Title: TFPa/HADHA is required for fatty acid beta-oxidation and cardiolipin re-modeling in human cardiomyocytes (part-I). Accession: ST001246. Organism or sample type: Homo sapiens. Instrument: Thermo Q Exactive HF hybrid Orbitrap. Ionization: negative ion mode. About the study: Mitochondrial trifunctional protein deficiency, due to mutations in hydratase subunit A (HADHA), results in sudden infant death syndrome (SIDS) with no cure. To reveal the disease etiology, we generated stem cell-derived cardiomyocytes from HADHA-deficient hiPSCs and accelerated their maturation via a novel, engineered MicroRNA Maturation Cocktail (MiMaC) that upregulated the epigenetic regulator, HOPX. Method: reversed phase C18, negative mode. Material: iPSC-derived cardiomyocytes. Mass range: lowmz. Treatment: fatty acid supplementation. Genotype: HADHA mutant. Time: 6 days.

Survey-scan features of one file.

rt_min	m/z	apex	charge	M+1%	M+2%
12.00	116.9273	1.5e6	-	-	-
12.01	158.9745	2.4e7	-	-	-
12.04	101.9325	1.9e6	-	-	-
12.05	127.0001	2.6e6	-	-	-
12.07	367.2441	3.7e6	1	21	36
12.07	116.9273	1.7e6	-	-	-
12.08	139.0060	1.7e6	-	-	-
12.13	127.0001	2.2e6	-	-	-
12.18	100.9324	1.8e7	-	-	-
12.18	101.9325	2.5e6	-	-	-
12.23	158.9745	2.9e7	-	-	-
12.24	101.9325	2.7e6	-	-	-
12.24	100.9324	2.0e7	-	-	-
12.26	146.9649	2.2e6	-	-	-
12.28	100.9324	1.8e7	-	-	-
12.31	101.9325	2.6e6	-	-	-
12.34	1025.9649	5.5e6	1	76	27
12.34	146.9649	3.6e6	-	-	-
12.36	158.9745	3.3e7	-	-	-
12.36	127.0001	1.6e6	-	-	-
12.37	159.9746	3.7e6	-	-	-
12.37	293.1760	1.6e6	-	-	-
12.37	134.8935	1.3e6	-	-	-
12.39	116.9273	2.3e6	-	-	-
12.46	100.9324	2.4e7	-	-	-
12.46	283.2643	1.1e7	1	19	-
12.46	255.2329	8.6e6	1	19	-
12.46	101.9325	3.3e6	-	-	-
12.46	139.0060	2.6e6	-	-	-
12.46	419.3201	1.9e6	1	30	-
12.56	243.9530	2.3e6	-	-	-
12.56	134.8935	1.8e6	-	-	-
12.57	158.9745	6.6e7	1	3	1
12.57	433.3356	7.6e6	1	26	2
12.57	101.9325	6.1e6	1	7	-
12.57	287.9944	5.7e6	1	14	1
12.57	258.9007	3.2e6	-	-	-
12.57	116.9197	1.5e6	-	-	-
12.57	100.9324	4.7e7	1	0	4
12.57	115.9195	1.1e7	-	-	-
12.57	288.0307	9.4e6	1	13	2
12.57	159.9746	7.3e6	1	10	1
12.57	116.9273	4.1e6	-	-	-
12.57	156.9801	3.3e6	-	-	-
12.57	200.8583	3.0e6	-	-	-
12.60	127.0001	1.6e6	-	-	-
12.63	160.9729	1.9e6	-	-	-
12.65	127.0001	2.1e6	-	-	-
12.67	158.9382	1.9e6	-	-	-
12.68	340.9402	1.8e6	1	25	-
12.69	244.0646	3.2e6	1	9	-
12.69	184.0428	1.7e6	1	9	4
12.69	230.0488	1.6e6	1	9	-
12.70	112.9844	5.5e6	-	-	-
12.70	276.9918	4.3e6	-	-	-
12.70	358.9951	3.5e6	-	-	-
12.70	344.9793	3.5e6	-	-	-
12.70	262.9762	2.7e6	-	-	-
12.70	426.9824	1.9e6	-	-	-
12.70	194.9880	1.6e6	-	-	-
12.70	412.9671	1.4e6	-	-	-
12.70	330.9638	1.4e6	-	-	-
12.70	494.9701	1.2e6	-	-	-
12.70	508.9857	1.1e6	-	-	-
12.71	141.0158	5.9e7	1	0	1
12.71	127.0001	2.0e7	1	3	1
12.71	291.0076	3.8e6	-	-	-
12.71	223.0197	2.6e6	-	-	-
12.71	142.0192	2.6e6	1	17	-
12.71	209.0040	2.3e6	-	-	-
12.71	305.0232	1.9e6	-	-	-
12.71	373.0106	1.8e6	-	-	-
12.71	440.9982	1.3e6	-	-	-
12.72	234.9756	2.3e6	1	7	42
12.74	114.9351	2.2e6	-	-	-
12.76	146.9649	1.4e6	-	-	-
12.81	116.9273	4.5e6	-	-	-
12.82	115.9195	2.3e6	-	-	-
